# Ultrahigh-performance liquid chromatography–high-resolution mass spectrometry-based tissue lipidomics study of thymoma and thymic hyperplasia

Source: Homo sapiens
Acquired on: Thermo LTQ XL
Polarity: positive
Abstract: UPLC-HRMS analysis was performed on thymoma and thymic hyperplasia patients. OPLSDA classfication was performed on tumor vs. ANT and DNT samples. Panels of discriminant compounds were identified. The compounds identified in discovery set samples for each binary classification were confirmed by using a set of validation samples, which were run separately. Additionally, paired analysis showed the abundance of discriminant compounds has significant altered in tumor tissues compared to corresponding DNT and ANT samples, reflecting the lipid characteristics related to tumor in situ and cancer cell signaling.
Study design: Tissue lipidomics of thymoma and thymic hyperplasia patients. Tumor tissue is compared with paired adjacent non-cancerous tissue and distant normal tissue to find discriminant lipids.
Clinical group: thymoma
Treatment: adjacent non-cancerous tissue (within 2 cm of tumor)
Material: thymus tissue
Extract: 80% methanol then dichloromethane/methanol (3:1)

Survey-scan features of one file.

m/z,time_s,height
387.356,975,4.2e3
241.584,975,4.1e3
836.731,975,3.4e3
133.105,975,2.9e3
102.421,976,3.7e4
925.723,976,2.8e4
941.697,976,2.6e4
896.805,976,1.4e4
870.789,976,1.2e4
927.808,976,1.2e4
896.692,976,8.0e3
429.482,976,7.3e3
966.326,976,6.7e3
870.837,976,4.9e3
701.631,976,3.9e3
315.539,976,3.6e3
754.691,977,2.0e4
334.112,977,5.3e3
870.670,977,4.9e3
197.027,977,4.3e3
830.795,977,4.0e3
331.340,977,3.9e3
158.117,977,3.6e3
123.091,977,3.6e3
694.613,977,3.0e3
778.763,978,1.7e4
849.836,978,8.5e3
894.811,978,7.7e3
897.823,978,7.3e3
811.679,978,6.3e3
938.791,978,5.8e3
913.724,978,5.4e3
384.387,978,4.3e3
368.424,978,4.3e3
837.693,978,4.2e3
141.113,979,6.8e3
199.957,979,5.5e3
935.791,979,4.5e3
445.400,979,3.4e3
300.202,979,3.3e3
962.816,980,5.5e3
429.371,980,5.4e3
384.320,980,5.2e3
471.451,980,4.8e3
250.972,980,4.6e3
146.117,980,2.9e3
485.467,981,2.3e4
768.687,981,1.1e4
755.694,981,9.9e3
144.102,981,9.2e3
618.450,981,5.0e3
339.330,981,4.7e3
272.938,981,3.9e3
823.824,981,3.7e3
111.055,981,3.7e3
362.326,981,3.4e3
943.714,982,1.8e4
953.752,982,1.0e4
861.772,982,7.8e3
978.837,982,5.7e3
863.710,982,5.4e3
213.005,982,5.4e3
871.725,982,4.9e3
785.660,982,4.8e3
473.393,982,4.4e3
116.081,982,4.2e3
158.081,982,3.5e3
344.228,982,3.5e3
880.687,982,3.4e3
951.819,982,3.6e4
927.740,982,2.1e4
908.767,982,1.1e4
429.391,982,8.7e3
969.730,982,8.6e3
105.424,982,6.9e3
384.305,982,3.7e3
964.833,982,3.0e3
102.533,983,3.5e4
102.645,983,1.6e4
934.782,983,9.3e3
700.626,983,8.9e3
444.423,983,4.9e3
109.076,983,4.7e3
119.089,983,4.1e3
114.054,983,2.9e3
799.677,984,1.7e4
815.652,984,1.5e4
295.004,984,4.8e3
158.964,984,4.6e3
125.071,984,3.6e3
841.668,985,2.6e4
1142.365,985,1.3e4
808.723,985,6.1e3
455.420,985,4.4e3
764.574,985,4.1e3
384.338,986,1.9e4
1187.050,986,1.1e4
238.095,986,8.9e3
922.839,986,3.8e3
180.102,986,3.4e3
847.795,987,1.9e4
846.814,987,1.5e4
846.830,987,1.1e4
205.188,987,4.2e3
770.713,988,1.1e4
956.802,988,7.3e3
211.943,988,5.4e3
191.086,988,4.5e3
873.807,989,3.9e4
873.682,989,1.8e4
273.494,989,1.7e4
1144.363,989,1.0e4
359.371,989,9.7e3
211.692,989,9.1e3
856.748,989,8.4e3
413.381,989,7.3e3
328.285,989,5.0e3
823.746,990,3.5e4
218.196,990,2.7e4
224.699,990,1.9e4
338.330,990,1.8e4
882.757,990,1.7e4
318.300,990,1.5e4
218.446,990,1.4e4
943.814,990,1.2e4
940.803,990,1.2e4
956.861,990,1.1e4
894.811,990,1.1e4
315.550,990,7.1e3
198.008,990,6.8e3
453.387,990,6.8e3
380.316,990,5.7e3
769.710,991,3.5e4
100.202,991,3.2e4
901.826,991,2.9e4
199.962,991,2.2e4
929.824,991,1.9e4
916.794,991,1.7e4
881.756,991,1.2e4
799.846,991,1.2e4
224.950,991,1.1e4
884.787,991,6.7e3
982.880,991,6.7e3
176.107,991,6.3e3
846.633,991,6.3e3
792.348,991,5.8e3
186.149,991,5.2e3
294.982,991,4.8e3
198.088,992,3.7e4
102.981,992,3.1e4
872.702,992,3.0e4
872.850,992,2.8e4
898.719,992,2.3e4
873.832,992,2.2e4
848.788,992,2.0e4
914.790,992,1.6e4
910.784,992,1.4e4
966.370,992,1.3e4
855.743,992,9.7e3
937.803,992,9.1e3
1043.837,992,8.4e3
1145.362,992,7.2e3
906.749,992,5.4e3
426.321,992,5.3e3
199.972,992,5.1e3
301.126,992,4.7e3
1032.836,992,4.2e3
102.645,993,3.5e4
384.335,993,2.7e4
903.809,993,2.5e4
872.643,993,2.2e4
898.867,993,2.2e4
974.815,993,1.9e4
898.649,993,1.8e4
872.912,993,1.3e4
953.753,993,8.5e3
103.093,993,8.3e3
198.169,993,7.0e3
1008.835,993,6.8e3
982.817,993,6.1e3
105.535,993,5.9e3
976.831,994,3.6e4
199.965,994,2.2e4
105.424,994,1.9e4
926.789,994,7.3e3
115.123,994,7.0e3
1187.048,994,6.2e3
126.055,994,5.9e3
430.416,994,4.8e3
198.090,994,3.0e4
900.825,994,1.8e4
810.742,994,1.8e4
384.328,994,1.3e4
572.441,994,7.7e3
846.818,994,6.5e3
969.728,995,9.8e3
863.778,995,7.8e3
432.237,995,7.6e3
457.399,995,6.2e3
223.149,995,5.8e3
